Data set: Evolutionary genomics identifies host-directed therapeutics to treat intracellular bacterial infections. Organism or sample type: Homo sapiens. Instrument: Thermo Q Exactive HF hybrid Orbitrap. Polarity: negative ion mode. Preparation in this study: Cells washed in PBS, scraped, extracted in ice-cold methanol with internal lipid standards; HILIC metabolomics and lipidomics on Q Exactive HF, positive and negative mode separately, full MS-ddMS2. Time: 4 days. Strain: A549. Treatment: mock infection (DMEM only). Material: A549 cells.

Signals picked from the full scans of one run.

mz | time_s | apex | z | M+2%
727.553 | 425 | 5.1e5 | - | -
1030.742 | 425 | 3.1e5 | 1 | -
619.462 | 425 | 1.8e5 | - | -
925.669 | 426 | 3.2e5 | 1 | -
1515.220 | 426 | 1.9e5 | 1 | 88
792.593 | 426 | 1.8e5 | - | -
706.567 | 426 | 1.9e5 | - | -
663.522 | 427 | 1.4e6 | 1 | -
953.696 | 427 | 8.3e5 | - | -
301.787 | 427 | 5.1e5 | - | -
786.502 | 427 | 2.2e5 | - | -
685.542 | 427 | 8.0e5 | - | -
939.681 | 427 | 7.7e5 | - | -
706.601 | 427 | 4.4e5 | 1 | -
301.797 | 427 | 2.5e5 | - | -
824.421 | 427 | 2.3e5 | - | -
676.590 | 427 | 2.2e5 | - | -
671.527 | 428 | 6.0e5 | 1 | -
690.605 | 428 | 3.5e5 | 1 | -
702.382 | 428 | 1.1e6 | 1 | -
828.662 | 428 | 9.5e5 | 1 | 14
720.617 | 428 | 7.5e5 | 1 | 15
694.601 | 428 | 5.0e5 | 1 | -
955.704 | 428 | 2.7e5 | - | -
848.645 | 429 | 8.6e5 | 1 | 24
771.633 | 429 | 6.6e5 | 1 | -
660.594 | 429 | 5.0e5 | 1 | -
784.587 | 429 | 4.8e5 | 1 | -
1567.252 | 429 | 3.5e5 | 1 | 70
840.416 | 429 | 3.0e5 | 1 | -
635.582 | 429 | 1.8e5 | - | -
680.585 | 429 | 3.5e5 | - | -
449.437 | 429 | 2.6e5 | - | -
687.542 | 429 | 4.7e5 | - | -
913.666 | 429 | 3.8e5 | 1 | -
854.432 | 429 | 2.8e5 | 1 | -
928.684 | 429 | 2.5e5 | - | -
724.594 | 430 | 4.3e5 | - | -
634.579 | 430 | 3.8e5 | - | -
529.676 | 430 | 2.7e5 | - | -
